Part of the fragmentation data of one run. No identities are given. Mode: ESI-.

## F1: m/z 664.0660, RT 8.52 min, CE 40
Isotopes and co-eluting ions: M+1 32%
113.0908 61
184.0415 77
216.2766 684
300.9758 131
301.0084 82
664.0671 999

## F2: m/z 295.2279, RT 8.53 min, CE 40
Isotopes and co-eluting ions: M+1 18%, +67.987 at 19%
70.9981 19
86.9931 22
98.9553 23
102.9883 26
114.9876 85
130.9826 307
158.9777 536
164.9286 27
171.1030 39
195.1402 35
226.9674 77
228.9901 23
230.9887 22
247.0027 20
251.2402 43
254.9873 36
266.9903 18
274.9943 38
277.2172 79
295.2280 999

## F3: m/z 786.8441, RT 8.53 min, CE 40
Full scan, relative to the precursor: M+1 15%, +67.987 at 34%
161.1121 310
231.0917 321
233.9794 294
300.9920 999
362.8305 392
460.1967 366

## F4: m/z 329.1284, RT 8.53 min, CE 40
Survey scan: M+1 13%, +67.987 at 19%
90.9331 49
118.9664 81
146.9233 29
146.9608 95
160.9762 92
172.9772 35
192.9302 40
199.1697 102
240.9907 34
268.9859 25
288.9934 53
297.1057 60
299.1169 211
300.9944 125
301.1341 114
308.9967 35
313.1007 49
329.1285 999

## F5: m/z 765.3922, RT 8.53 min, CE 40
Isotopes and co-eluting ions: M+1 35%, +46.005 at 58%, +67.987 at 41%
127.1581 360
130.8494 298
200.8374 355
221.7459 638
300.9503 420
301.0055 999

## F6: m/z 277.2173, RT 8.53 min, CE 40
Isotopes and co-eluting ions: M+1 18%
59.0130 7
79.9564 12
192.9902 5
277.2173 999

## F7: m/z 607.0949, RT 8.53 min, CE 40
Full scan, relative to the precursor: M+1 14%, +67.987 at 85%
112.9855 999
166.1336 450
199.1700 505
300.9704 930
301.0072 707

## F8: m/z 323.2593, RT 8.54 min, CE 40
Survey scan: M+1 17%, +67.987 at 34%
73.9856 21
96.8584 21
199.1358 85
211.1343 36
211.1712 24
214.0672 156
214.0932 224
214.9940 36
216.9917 27
219.9382 22
223.1730 80
254.9273 26
254.9884 32
255.2350 35
262.9941 28
270.8494 21
300.9674 37
301.0092 68
302.9892 40
303.1851 30
305.2493 181
323.2592 999

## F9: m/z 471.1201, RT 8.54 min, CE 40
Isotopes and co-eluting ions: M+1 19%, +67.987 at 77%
71.0429 49
78.9583 73
79.9335 50
112.9845 999
115.9216 50
180.9740 121
199.1691 394
220.7893 52
248.9605 76
267.1580 427
300.9742 160
301.0173 81
335.2242 112
343.8710 52
362.8382 55

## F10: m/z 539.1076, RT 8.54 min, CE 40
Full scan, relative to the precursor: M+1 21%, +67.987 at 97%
55.9997 71
86.0101 72
112.9846 999
180.9744 168
199.1724 326
267.1572 472
300.9984 275
335.1476 99

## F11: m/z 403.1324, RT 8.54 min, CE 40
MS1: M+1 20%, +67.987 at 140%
87.0229 67
112.9847 999
115.9203 118
130.9442 194
160.9260 72
199.1701 715
215.0772 76
267.1586 811
291.8069 71
300.9874 548
323.0011 93
335.2262 320

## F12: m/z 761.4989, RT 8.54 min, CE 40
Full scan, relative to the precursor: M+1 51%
66.0675 108
119.9809 102
152.9958 130
252.8576 119
279.2368 222
300.9936 999
710.6586 146
710.7808 215

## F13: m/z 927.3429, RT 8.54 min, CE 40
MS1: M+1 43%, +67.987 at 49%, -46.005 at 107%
66.8988 48
214.1504 999
300.9888 252
568.8556 61

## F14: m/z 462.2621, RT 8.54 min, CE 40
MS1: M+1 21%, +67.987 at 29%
53.9988 105
78.9584 476
78.9858 108
86.9540 104
100.8775 108
152.9962 307
195.7927 110
214.0787 131
214.1113 210
214.1497 598
214.1841 89
214.1927 94
214.2215 116
221.7483 161
265.2173 999
300.9836 269
323.3742 110
462.2642 977

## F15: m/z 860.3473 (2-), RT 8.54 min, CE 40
214.9535 80
214.9737 999
279.2329 140
281.2484 177
282.2500 72
300.9600 98
300.9993 246
340.2837 71
1147.0541 83
1330.1074 82

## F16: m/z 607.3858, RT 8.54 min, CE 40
69.0132 292
77.1107 346
83.0396 323
112.9855 818
118.9696 328
132.0632 370
153.8499 302
212.8965 394
276.0261 352
300.9670 410
301.0037 999
310.3239 363
370.7448 376
445.8696 352
551.3505 356

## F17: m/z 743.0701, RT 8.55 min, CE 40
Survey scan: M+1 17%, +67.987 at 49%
53.9775 143
78.9586 257
153.2003 160
187.8080 175
224.0654 189
255.2370 576
279.2332 999
300.9723 887
301.0157 443
511.7401 193
620.7921 211
710.4721 408

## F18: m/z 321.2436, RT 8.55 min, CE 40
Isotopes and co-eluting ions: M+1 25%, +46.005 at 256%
80.9646 35
93.0746 30
96.9593 36
113.0976 44
116.9286 35
174.9568 71
252.9924 54
254.9879 64
280.9863 58
300.9911 286
321.2439 999

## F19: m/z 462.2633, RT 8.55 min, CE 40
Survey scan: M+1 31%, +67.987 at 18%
58.9348 82
78.9580 450
93.0110 90
152.9965 225
214.1140 360
214.1533 555
214.1921 122
265.2174 999
279.2351 82
300.9989 203
364.9323 97
462.2635 924

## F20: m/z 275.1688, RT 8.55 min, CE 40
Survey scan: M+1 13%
50.0188 14
57.9944 15
79.9562 296
80.9648 21
92.9953 23
119.9875 178
138.9101 19
156.9223 16
204.9894 15
206.9001 55
206.9884 28
212.9403 17
214.9949 22
226.9942 25
254.9897 35
275.1687 999

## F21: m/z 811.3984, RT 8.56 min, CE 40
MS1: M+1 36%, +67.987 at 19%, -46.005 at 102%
77.9938 201
169.8011 222
239.2465 196
301.0030 999
710.3819 375

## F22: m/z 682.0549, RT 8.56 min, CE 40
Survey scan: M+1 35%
54.0564 211
224.1664 236
300.9775 999

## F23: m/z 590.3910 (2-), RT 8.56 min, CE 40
89.0242 86
101.0239 40
112.9845 999
113.0244 30
113.9881 244
119.0345 49
152.9962 49
180.9727 128
181.9782 57
216.8198 52
216.8446 198
248.9603 246
249.9635 190
301.0001 64
316.9483 191
317.9511 178
385.9424 56
410.3314 41
590.3920 300

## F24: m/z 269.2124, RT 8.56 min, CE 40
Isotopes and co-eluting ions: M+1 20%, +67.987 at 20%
50.9917 39
59.0127 263
116.9957 65
132.9797 88
154.8998 41
154.9935 55
197.1928 97
200.9982 40
209.0056 62
228.9894 189
240.9921 56
248.9999 155
251.2054 53
269.2128 999

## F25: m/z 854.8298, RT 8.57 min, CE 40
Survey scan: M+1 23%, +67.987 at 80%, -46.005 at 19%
125.8619 114
300.9969 999
373.7904 121
421.0432 130
544.0509 118
595.0799 127
661.5028 125
711.0641 313

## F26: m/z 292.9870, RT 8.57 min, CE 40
89.0232 714
96.9590 999
157.0110 483
175.9012 46
213.9403 844
252.9928 127
272.9984 92
292.9834 90

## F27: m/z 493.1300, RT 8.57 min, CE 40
91.1192 36
112.9855 61
174.9577 38
213.8696 40
213.9064 192
213.9480 116
213.9804 44
221.7514 54
254.0586 999
285.2184 34
288.9387 47
300.9818 54
338.1899 31
432.9946 41
493.1355 73

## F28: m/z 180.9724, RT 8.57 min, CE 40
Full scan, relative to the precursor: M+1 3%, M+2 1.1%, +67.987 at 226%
112.9846 999

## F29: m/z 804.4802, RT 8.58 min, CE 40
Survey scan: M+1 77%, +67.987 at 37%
68.0958 245
78.9584 294
152.8350 262
279.2356 500
281.2504 561
299.7210 247
300.9955 999
710.6406 283

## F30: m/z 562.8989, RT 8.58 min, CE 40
78.9580 131
86.9856 71
112.9846 507
154.9745 181
174.9577 73
201.9553 79
222.9628 177
277.2177 999
290.9493 378
300.9756 108
301.0097 87
352.7783 70
358.9429 110
442.2410 66
502.2956 939
502.3705 95

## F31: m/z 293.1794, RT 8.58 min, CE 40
61.9202 28
89.0232 454
96.9590 670
157.0112 337
236.1072 37
252.9923 62
273.0002 55
275.2054 39
293.1828 999

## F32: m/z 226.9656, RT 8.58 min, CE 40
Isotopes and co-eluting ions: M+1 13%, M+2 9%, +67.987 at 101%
70.9981 44
86.9932 67
92.9953 30
102.9875 140
114.9876 153
130.9826 922
142.9930 69
158.9776 999
162.9995 52
178.9938 55
181.0724 43
206.9886 60
213.8573 198
213.8837 152

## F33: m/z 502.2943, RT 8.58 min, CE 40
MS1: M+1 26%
78.9578 163
128.8337 33
145.8125 39
152.9962 34
213.7998 430
213.8254 142
224.0713 70
277.2173 999
300.9817 155
502.2937 559

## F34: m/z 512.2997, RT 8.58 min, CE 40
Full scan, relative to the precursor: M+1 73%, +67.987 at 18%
78.9586 107
102.9567 110
104.9536 85
112.9848 60
140.8246 61
224.0723 70
227.2015 999
300.9671 122
301.0080 180
452.2782 947
490.8812 60

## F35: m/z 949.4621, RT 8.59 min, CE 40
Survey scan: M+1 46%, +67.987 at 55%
176.7879 92
178.8047 98
196.0311 97
203.1645 112
300.9875 999
710.4128 231
869.6798 121

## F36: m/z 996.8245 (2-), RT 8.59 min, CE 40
150.8858 218
271.8777 193
300.9704 999
301.0137 729
323.8866 179
710.4351 609
710.5654 221
893.4529 202
1234.9087 239
1442.5200 215
1598.0505 255
1726.9821 333

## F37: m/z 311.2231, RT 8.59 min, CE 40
118.9651 78
146.9602 493
174.9554 999
183.0114 519
184.0193 155
197.1898 31
216.0088 31
242.9436 88
243.1966 63

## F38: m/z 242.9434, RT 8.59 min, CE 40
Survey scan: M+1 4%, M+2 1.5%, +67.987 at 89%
118.9651 157
146.9602 709
174.9554 999
197.1904 79

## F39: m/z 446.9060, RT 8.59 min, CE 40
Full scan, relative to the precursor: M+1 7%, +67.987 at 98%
118.9663 36
146.9602 433
174.9305 31
174.9554 999
242.9435 502
301.0015 45
310.9298 59
311.1673 40

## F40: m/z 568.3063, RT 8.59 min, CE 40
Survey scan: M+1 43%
128.0349 203
143.0463 186
176.7908 95
215.7576 202
227.9724 124
299.8788 123
300.9791 234
338.7905 95
568.3076 999

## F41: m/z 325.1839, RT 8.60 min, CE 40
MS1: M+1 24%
112.0039 21
139.1371 20
146.9622 20
149.0975 47
183.0117 180
197.0270 108
198.0377 42
206.0475 21
215.9792 224
300.9784 44
304.9879 36
325.1841 999

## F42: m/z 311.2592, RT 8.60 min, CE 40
118.9651 77
146.9603 514
174.9554 999
183.0115 558
184.0193 205
213.9410 32
213.9679 38
216.0095 51
242.9433 84
243.1965 47

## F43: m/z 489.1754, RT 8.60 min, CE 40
92.8786 117
96.9595 170
120.9618 213
148.9559 859
216.9463 260
253.2180 159
284.9362 413
300.9878 999
352.9214 142
353.1994 989

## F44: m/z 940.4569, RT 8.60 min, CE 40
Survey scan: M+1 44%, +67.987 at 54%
76.0287 158
86.0410 155
300.9711 999
301.0152 690
710.8876 424
726.2075 181

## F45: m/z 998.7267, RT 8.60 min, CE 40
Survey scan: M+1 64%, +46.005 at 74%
154.9247 257
277.2211 457
279.2346 598
300.9708 999
301.0122 616
655.2830 308
710.3490 272
710.4718 448
998.7343 604

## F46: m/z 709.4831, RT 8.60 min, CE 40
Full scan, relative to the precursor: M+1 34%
112.9448 255
118.8932 227
221.7405 570
279.2369 999
300.9832 807
323.0742 273
371.9346 287
505.6565 249

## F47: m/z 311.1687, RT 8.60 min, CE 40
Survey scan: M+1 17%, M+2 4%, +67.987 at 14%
118.9652 36
146.9603 232
174.9555 411
183.0116 242
184.0194 93
216.0092 26
242.9431 36
243.1967 20
311.1689 999

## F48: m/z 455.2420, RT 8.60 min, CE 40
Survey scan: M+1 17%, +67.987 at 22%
78.9580 131
112.9846 260
114.9899 107
152.9949 233
182.9768 31
227.0352 53
227.2015 999
248.9635 36
250.9680 79
300.9729 94
301.0157 64
455.2414 779

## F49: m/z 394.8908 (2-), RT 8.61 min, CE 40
58.7836 76
58.9484 71
59.3195 92
62.5583 221
90.3334 75
102.9477 745
146.9377 999
146.9621 79
152.9968 77
171.7128 75
172.8156 84
175.3262 78
190.9276 881
201.8304 76
258.9193 171
300.9794 612
354.9955 103
710.4402 98
710.5636 149

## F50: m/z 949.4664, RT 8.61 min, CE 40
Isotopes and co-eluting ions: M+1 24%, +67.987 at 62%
79.1044 153
300.9609 140
301.0023 999
710.9551 310

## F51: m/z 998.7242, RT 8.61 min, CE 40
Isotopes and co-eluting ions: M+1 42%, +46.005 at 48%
78.9585 146
83.0997 140
222.1843 150
236.1087 122
277.2202 232
279.2364 447
300.9993 999
322.1794 123
459.7440 135
497.1004 148
573.6365 133
710.1699 256
756.7723 130
998.7358 219

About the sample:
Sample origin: Triticum aestivum
Instrument: Thermo Q Exactive HF-X Orbitrap
Preparation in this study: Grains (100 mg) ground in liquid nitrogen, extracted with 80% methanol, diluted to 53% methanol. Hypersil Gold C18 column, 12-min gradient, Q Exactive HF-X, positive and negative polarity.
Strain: Zhoumai 22
Extract: 80% methanol
Method: negative polarity, C18
Material: grain
Run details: sample source: wheat grains
Dataset: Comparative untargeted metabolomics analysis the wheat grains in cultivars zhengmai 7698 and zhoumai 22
